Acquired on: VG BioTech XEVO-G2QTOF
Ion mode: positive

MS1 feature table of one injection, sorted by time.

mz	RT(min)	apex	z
199.064	0.95	9.2e2	-
253.073	0.95	5.3e2	-
723.197	0.95	4.4e2	-
182.083	0.95	4.2e2	-
133.048	0.95	3.7e2	-
332.133	0.95	1.0e3	-
837.129	0.95	7.2e2	-
133.051	0.95	7.1e2	-
305.998	0.95	5.5e2	-
146.116	0.95	4.7e2	-
295.097	0.95	3.9e2	-
544.137	0.95	3.8e2	-
188.092	0.95	3.7e2	-
275.067	0.95	6.6e2	-
279.044	0.95	6.3e2	-
190.106	0.95	5.5e2	-
225.015	0.95	5.4e2	-
251.076	0.95	4.8e2	-
346.127	0.95	4.6e2	-
370.080	0.95	4.6e2	-
476.157	0.95	4.6e2	-
166.088	0.95	4.5e2	-
326.113	0.95	4.2e2	-
805.181	0.95	4.0e2	1
158.117	0.95	7.8e2	-
279.048	0.95	7.8e2	-
160.132	0.95	7.3e2	-
377.044	0.95	4.2e2	-
289.089	0.95	8.6e2	-
95.012	0.95	6.5e2	-
490.173	0.95	6.4e2	-
200.165	0.95	6.3e2	-
294.001	0.95	5.9e2	-
686.243	0.95	5.8e2	-
344.132	0.96	7.1e2	-
486.031	0.96	5.1e2	-
294.191	0.96	5.0e2	-
101.060	0.96	4.5e2	-
273.080	0.96	3.9e2	-
133.141	0.96	7.2e2	-
739.155	0.96	5.6e2	-
204.122	0.96	5.1e2	-
525.163	0.96	5.0e2	2
199.110	0.96	5.0e2	-
146.092	0.96	4.9e2	-
836.129	0.96	4.4e2	-
130.086	0.96	3.8e2	-
723.188	0.96	3.7e2	-
272.114	0.96	3.7e2	-
271.084	0.96	3.7e2	-
194.139	0.96	7.8e2	-
199.061	0.96	7.8e2	-
182.079	0.96	5.9e2	-
351.068	0.96	5.7e2	-
217.116	0.96	5.2e2	-
271.076	0.96	4.2e2	-
541.137	0.96	3.9e2	-
397.042	0.96	6.1e2	-
174.111	0.96	5.0e2	-
172.096	0.96	9.8e2	-
558.089	0.96	6.7e2	-
137.059	0.96	5.7e2	-
188.128	0.96	5.5e2	-
384.081	0.96	4.5e2	-
465.210	0.96	4.0e2	-
275.071	0.97	5.6e2	-
263.016	0.97	5.1e2	-
216.969	0.97	4.7e2	-
233.057	0.97	8.3e2	-
495.017	0.97	4.9e2	-
543.144	0.97	4.5e2	-
158.116	0.98	5.9e2	-
837.136	0.98	5.2e2	-
202.145	0.98	3.6e2	-
162.021	0.98	5.3e2	-
460.203	0.98	5.2e2	-
147.076	0.98	5.2e2	-
220.117	0.98	5.1e2	-
307.080	0.98	6.6e2	-
139.039	0.98	4.6e2	-
128.070	0.98	4.0e2	-
202.139	0.98	3.8e2	-
204.084	0.99	6.2e2	-
307.086	0.99	8.4e2	-
193.067	0.99	6.8e2	-
463.060	0.99	6.4e2	1
206.102	0.99	6.4e2	-
202.143	0.99	4.9e2	-
277.930	0.99	4.1e2	-
143.126	0.99	4.3e2	-
346.054	0.99	3.7e2	-
177.033	0.99	3.8e2	-
495.009	0.99	7.8e2	-
178.084	0.99	4.4e2	-
277.973	0.99	5.4e2	-
233.061	1.00	5.1e2	-
160.133	1.00	4.4e2	-
216.965	1.00	5.0e2	-
325.117	1.00	5.8e2	-
405.006	1.00	4.8e2	-
346.048	1.00	4.2e2	-
396.039	1.01	9.8e2	-
310.085	1.01	5.8e2	-
310.092	1.01	4.7e2	-
277.971	1.01	4.3e2	-
396.035	1.02	9.6e2	-
98.984	1.02	5.5e2	-
204.086	1.02	4.9e2	-
463.054	1.02	6.7e2	-
128.107	1.02	4.1e2	-
332.132	1.02	4.1e2	-
365.101	1.03	6.6e2	-
205.951	1.03	6.5e2	-
495.014	1.03	5.3e2	-
383.075	1.03	7.2e2	-
174.075	1.03	4.4e2	-
172.059	1.03	4.2e2	-
205.949	1.04	6.2e2	-
216.968	1.04	4.6e2	-
277.935	1.05	5.0e2	-
130.052	1.05	4.2e2	-
175.023	1.05	3.6e2	-
277.939	1.08	3.7e2	-
160.060	1.09	1.1e3	-
141.956	1.09	4.0e2	-
198.151	1.09	4.5e2	-
277.932	1.10	6.1e2	-
141.959	1.10	4.3e2	-
344.092	1.11	4.9e2	-
113.963	1.11	3.9e2	-
157.016	1.11	3.8e2	-
321.964	1.11	3.6e2	-
198.148	1.12	4.6e2	-
277.970	1.12	7.7e2	-
129.019	1.12	3.8e2	-
277.934	1.12	6.4e2	-
157.013	1.12	4.0e2	-
130.966	1.13	6.4e2	-
175.025	1.16	3.9e2	-
130.050	1.16	3.6e2	-
157.012	1.16	4.3e2	1
175.022	1.17	4.9e2	-
129.017	1.18	8.1e2	-
158.961	1.18	8.9e2	-
174.075	1.19	4.7e2	-
118.086	1.19	5.9e2	-
335.945	1.20	3.8e2	-
130.971	1.20	3.6e2	-
263.955	1.21	4.6e2	-
335.940	1.21	3.6e2	-
141.956	1.21	3.7e2	-
98.983	1.21	3.6e2	-
128.950	1.22	6.0e2	-
111.008	1.22	4.0e2	-
124.042	1.22	5.0e2	-
174.077	1.22	3.6e2	-
124.036	1.22	3.9e2	-
256.081	1.23	7.6e2	-
157.013	1.23	5.7e2	-
130.965	1.24	5.9e2	-
132.134	1.24	3.8e2	-
111.006	1.25	5.0e2	-
124.041	1.25	3.7e2	-
157.017	1.26	4.7e2	-
111.011	1.26	3.7e2	-
157.013	1.26	5.3e2	-
139.005	1.26	8.3e2	-
335.943	1.26	4.3e2	-
202.957	1.27	3.8e2	-
160.060	1.28	4.6e2	-
128.111	1.28	3.9e2	-
307.096	1.29	1.1e3	-
337.091	1.29	3.6e2	-
111.008	1.29	3.8e2	-
220.121	1.29	3.8e2	-
157.011	1.30	4.6e2	-
128.108	1.30	9.3e2	-
220.117	1.30	4.2e2	-
263.952	1.30	3.6e2	-
310.092	1.32	3.9e2	-
111.005	1.32	3.8e2	-
335.071	1.32	3.8e2	-
157.014	1.32	4.8e2	-
182.080	1.33	4.1e2	-
335.077	1.33	4.0e2	-
162.022	1.34	5.3e2	-
310.098	1.34	4.2e2	-
229.153	1.34	3.9e2	-
202.951	1.34	8.6e2	-
263.956	1.34	5.1e2	-
141.956	1.35	6.5e2	-
162.018	1.35	4.3e2	-
233.061	1.36	4.6e2	-
111.004	1.36	4.0e2	-
335.944	1.36	3.6e2	-
335.075	1.37	4.0e2	-
344.089	1.37	3.8e2	-
251.070	1.37	5.5e2	-
172.095	1.38	4.6e2	-
172.977	1.38	3.9e2	-
335.948	1.38	4.2e2	-
263.959	1.39	4.9e2	-
229.152	1.40	6.7e2	-
172.097	1.40	4.4e2	-
137.058	1.40	4.5e2	-
201.958	1.40	4.4e2	-
233.059	1.40	8.4e2	-
335.948	1.41	3.7e2	-
202.953	1.41	6.5e2	-
229.155	1.41	6.6e2	1
335.941	1.41	5.2e2	1
335.073	1.41	3.6e2	-
162.022	1.41	8.0e2	-
147.028	1.42	4.7e2	-
128.947	1.42	3.9e2	-
198.149	1.42	5.8e2	-
233.063	1.43	4.1e2	-
344.093	1.43	3.7e2	-
263.955	1.44	7.0e2	-
229.156	1.44	6.9e2	-
393.982	1.44	4.3e2	-
181.052	1.44	3.9e2	-
137.060	1.44	7.6e2	-
198.147	1.45	7.3e2	-
172.096	1.45	5.5e2	-
263.956	1.46	6.6e2	-
335.939	1.47	7.2e2	-
130.966	1.47	5.4e2	-
147.030	1.47	6.1e2	-
229.153	1.47	4.6e2	-
335.944	1.47	4.1e2	-
154.087	1.48	3.7e2	-
147.028	1.48	7.1e2	-
201.956	1.49	4.5e2	-
111.007	1.50	7.6e2	-
263.958	1.50	7.8e2	-
437.970	1.51	4.9e2	-
393.982	1.51	8.6e2	-
437.976	1.51	5.4e2	-
230.987	1.51	4.1e2	-
175.024	1.52	4.5e2	-
241.154	1.52	3.8e2	-
175.021	1.52	4.4e2	-
335.939	1.52	6.4e2	-
202.951	1.53	6.8e2	1
393.983	1.53	6.0e2	-
335.933	1.54	3.6e2	-
344.089	1.54	4.8e2	-
242.068	1.55	3.7e2	-
182.080	1.56	4.2e2	-
241.152	1.56	3.7e2	-
263.955	1.57	4.2e2	-
128.949	1.57	5.2e2	-
241.156	1.60	3.8e2	-
182.082	1.60	3.7e2	-
308.088	1.60	4.9e2	-
130.050	1.61	5.2e2	-
188.092	1.61	4.0e2	-
202.955	1.62	3.9e2	-
344.091	1.63	7.5e2	-
182.079	1.63	4.0e2	-
128.950	1.66	6.2e2	-
344.091	1.66	1.1e3	-
202.951	1.67	7.0e2	-
202.949	1.67	7.7e2	-
165.057	1.69	3.9e2	-
344.092	1.69	8.3e2	1
229.151	1.69	4.2e2	-
308.092	1.70	4.5e2	-
139.001	1.70	3.6e2	-
141.958	1.72	9.0e2	-
344.087	1.72	4.0e2	-
198.151	1.73	5.3e2	-
202.144	1.74	4.7e2	1
308.090	1.74	4.5e2	-
292.024	1.74	3.6e2	-
277.070	1.75	4.8e2	-
292.029	1.76	3.8e2	-
183.085	1.77	4.3e2	-
136.075	1.77	1.0e3	-
242.065	1.77	4.6e2	-
200.165	1.78	3.6e2	-
308.090	1.79	4.4e2	-
183.083	1.79	3.8e2	-
200.163	1.80	4.0e2	-
170.044	1.80	4.6e2	-
242.137	1.81	3.6e2	-
332.136	1.81	4.9e2	-
142.123	1.81	3.8e2	-
176.091	1.81	5.3e2	-
353.144	1.81	5.0e2	-
476.118	1.82	3.7e2	-
353.146	1.83	5.0e2	-
122.068	1.83	4.2e2	-
476.114	1.83	4.1e2	-
182.983	1.84	3.7e2	-
476.130	1.84	3.9e2	-
259.074	1.85	6.1e2	-
353.139	1.86	4.8e2	-
128.951	1.86	5.0e2	-
181.050	1.86	4.4e2	-
259.078	1.87	5.7e2	-
86.096	1.87	7.9e2	-
146.058	1.87	5.3e2	-
167.070	1.88	7.6e2	-
181.050	1.89	5.1e2	-
145.051	1.89	4.6e2	-
352.140	1.90	7.5e2	1
197.084	1.90	8.8e2	-
202.949	1.90	6.6e2	1
476.117	1.90	4.1e2	-
272.113	1.90	3.6e2	-
202.946	1.91	4.3e2	-
145.049	1.92	6.0e2	-
186.076	1.92	4.3e2	-
352.137	1.92	4.0e2	-
202.955	1.92	4.9e2	-
197.076	1.92	6.6e2	-
171.066	1.93	4.6e2	-
130.966	1.93	6.8e2	-
181.050	1.93	5.4e2	-
171.063	1.94	3.9e2	-
139.038	1.95	4.8e2	-
128.950	1.95	5.0e2	-
211.063	1.95	4.3e2	-
346.112	1.95	4.2e2	-
181.047	1.95	3.9e2	-
202.951	1.96	5.6e2	-
188.092	1.97	3.6e2	-
237.086	1.97	6.4e2	-
137.060	1.97	4.7e2	-
141.957	1.97	4.8e2	-
302.085	1.97	3.8e2	-
138.089	1.98	3.6e2	-
198.079	1.98	6.2e2	-
302.089	1.98	4.0e2	-
476.120	1.98	1.0e3	-
253.127	1.99	3.8e2	-
165.054	1.99	5.8e2	1
291.084	1.99	5.1e2	-
121.065	1.99	5.5e2	-
415.102	1.99	5.4e2	-
138.092	1.99	3.8e2	-
352.143	1.99	8.0e2	-
355.102	2.00	6.5e2	-
128.950	2.00	5.0e2	-
597.235	2.00	4.0e2	-
211.059	2.01	5.6e2	-
544.241	2.01	3.9e2	1
259.075	2.01	1.0e3	1
222.097	2.01	5.6e2	-
302.087	2.01	3.6e2	-
355.099	2.02	5.7e2	1
128.953	2.02	4.0e2	-
353.138	2.02	5.7e2	-
204.084	2.02	7.3e2	-
468.152	2.03	4.4e2	-
182.983	2.03	3.7e2	-
204.079	2.03	4.0e2	-
476.133	2.04	6.0e2	-
209.090	2.04	3.6e2	-
169.103	2.04	5.3e2	-
352.136	2.05	5.6e2	-
203.083	2.05	9.1e2	-
145.049	2.05	6.2e2	-
240.159	2.05	6.0e2	-
303.080	2.05	4.6e2	-
293.145	2.05	3.6e2	-
303.087	2.05	9.3e2	-
432.225	2.05	7.6e2	-
221.094	2.06	5.2e2	-
172.059	2.06	3.8e2	-
327.119	2.06	5.0e2	-
371.146	2.06	3.7e2	-
127.038	2.07	5.5e2	-
169.101	2.07	4.7e2	-
158.091	2.07	4.4e2	-
240.157	2.07	8.7e2	-
241.162	2.07	4.1e2	-
361.185	2.08	9.4e2	1
293.153	2.09	4.9e2	-
476.142	2.09	3.9e2	-
303.083	2.09	5.3e2	-
327.121	2.09	6.1e2	-
293.144	2.09	4.0e2	-
181.051	2.11	7.4e2	-
202.948	2.11	4.4e2	-
141.957	2.11	3.9e2	-
151.070	2.12	5.3e2	-
209.048	2.12	4.9e2	-
271.073	2.12	1.0e3	1
141.959	2.12	5.2e2	-
271.075	2.13	1.0e3	1
200.094	2.13	4.0e2	-
190.052	2.13	5.4e2	-
605.248	2.14	3.7e2	-
293.121	2.14	7.4e2	-
311.127	2.14	9.2e2	-
605.228	2.14	7.6e2	-
345.144	2.15	8.4e2	1
